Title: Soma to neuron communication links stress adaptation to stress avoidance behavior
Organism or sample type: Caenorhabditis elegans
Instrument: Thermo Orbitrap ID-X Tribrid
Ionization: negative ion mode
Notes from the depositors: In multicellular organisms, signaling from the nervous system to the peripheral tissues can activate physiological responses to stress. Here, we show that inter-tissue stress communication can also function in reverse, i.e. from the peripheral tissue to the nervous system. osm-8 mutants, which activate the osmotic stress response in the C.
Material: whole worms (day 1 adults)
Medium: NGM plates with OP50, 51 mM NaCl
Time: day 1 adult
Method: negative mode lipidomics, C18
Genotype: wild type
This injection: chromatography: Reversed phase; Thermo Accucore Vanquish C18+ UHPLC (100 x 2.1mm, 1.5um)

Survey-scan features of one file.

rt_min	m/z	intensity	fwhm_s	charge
15.04	672.5780	3.9e5	9	1
15.04	850.5571	1.7e5	9	1
15.04	515.2859	8.9e4	58	-
15.04	1489.1693	8.3e4	6	1
15.04	835.6539	7.0e4	8	-
15.04	505.2288	6.3e4	120	-
15.04	455.2284	6.2e4	352	-
15.04	391.2334	6.0e4	62	-
15.04	353.1604	5.9e4	44	-
15.06	612.5568	2.2e5	9	1
15.06	899.6457	1.4e5	11	1
15.06	434.2110	6.8e4	209	-
15.06	446.2473	5.3e4	15	-
15.06	509.2601	5.3e4	24	-
15.06	387.2749	5.2e4	50	-
15.09	748.3855	2.2e5	8	-
15.09	716.5681	8.6e4	6	-
15.09	690.4948	7.8e4	8	-
15.09	834.5595	7.7e4	9	-
15.09	561.3278	5.3e4	50	-
15.11	745.5382	2.1e5	8	1
15.11	776.5589	1.2e5	8	-
15.11	868.6423	6.7e4	6	-
15.11	465.2339	6.2e4	61	-
15.11	349.1865	5.9e4	33	-
15.11	966.6403	5.4e4	6	-
15.14	851.6756	1.8e5	8	-
15.14	843.6914	1.6e5	6	-
15.14	395.3891	1.5e5	6	-
15.14	339.1810	7.1e4	40	-
15.14	325.1292	6.9e4	112	-
15.16	896.6371	1.7e5	8	1
15.16	379.1970	1.1e5	55	-
15.16	931.6671	6.5e4	17	-
15.16	315.2176	6.3e4	275	-
15.19	832.5466	3.0e5	8	1
15.19	377.2177	1.1e5	62	-
15.19	842.5901	7.3e4	6	-
15.19	437.2389	5.9e4	61	-
15.22	691.5643	2.9e5	6	1
15.22	1408.1429	1.9e5	6	-
15.22	801.6450	1.7e5	6	-
15.22	777.6240	1.6e5	6	-
15.22	815.5702	1.4e5	6	-
15.22	769.5800	1.2e5	9	-
15.22	822.5620	1.2e5	6	-
15.24	780.5538	3.8e5	8	1
15.24	637.5045	2.8e5	15	1
15.24	815.5433	2.0e5	11	1
15.24	743.6053	1.4e5	8	-
15.24	802.5952	9.7e4	6	-
15.24	399.2749	9.6e4	59	-
15.24	397.2592	8.1e4	33	-
15.24	289.0928	6.9e4	326	-
15.24	591.3386	6.5e4	91	-
15.24	429.2854	5.3e4	71	-
15.27	929.6561	3.4e5	12	1
15.27	814.5957	3.3e5	6	1
15.27	1414.1535	2.5e5	8	-
15.27	838.5572	1.6e5	17	1
15.27	704.5099	1.3e5	5	-
15.27	395.1920	5.6e4	30	-
15.27	395.3163	5.1e4	73	-
15.29	820.6064	3.2e5	9	1
15.29	613.4864	2.9e5	8	1
15.29	840.6111	1.3e5	6	-
15.29	850.6292	1.0e5	12	-
15.29	347.2072	7.4e4	641	-
15.29	774.6177	6.7e4	9	-
15.29	455.3375	5.3e4	43	-
15.29	823.6096	5.2e4	9	-
15.32	1488.0997	1.8e5	8	-
15.32	833.6102	1.6e5	9	-
15.32	1491.1841	8.0e4	11	-
15.32	806.5905	6.8e4	6	-
15.32	832.6055	6.4e4	14	-
15.32	1460.1039	5.4e4	12	-
15.34	457.3167	6.1e4	37	-
15.37	908.6372	2.5e5	9	1
15.37	859.6505	1.8e5	8	-
15.37	812.5416	1.7e5	11	-
15.37	413.1814	9.9e4	149	-
15.37	854.6264	8.1e4	6	-
15.37	409.3320	5.6e4	38	-
15.37	425.2905	5.3e4	81	-
15.37	478.2374	5.2e4	15	-
15.37	469.3533	5.1e4	27	-
15.39	523.5093	4.1e5	8	1
15.39	887.6815	3.1e5	8	1
15.39	817.6429	2.1e5	8	1
15.39	928.6246	1.2e5	9	-
15.39	690.4943	9.3e4	8	-
15.39	501.2703	8.9e4	158	-
15.39	773.5899	7.7e4	12	-
15.39	367.2486	5.7e4	44	-
15.39	258.1063	5.5e4	9	-
15.39	403.1605	5.3e4	21	-
15.42	475.2544	1.6e5	755	-
15.42	432.2317	7.2e4	662	-
15.42	360.1742	6.9e4	169	-
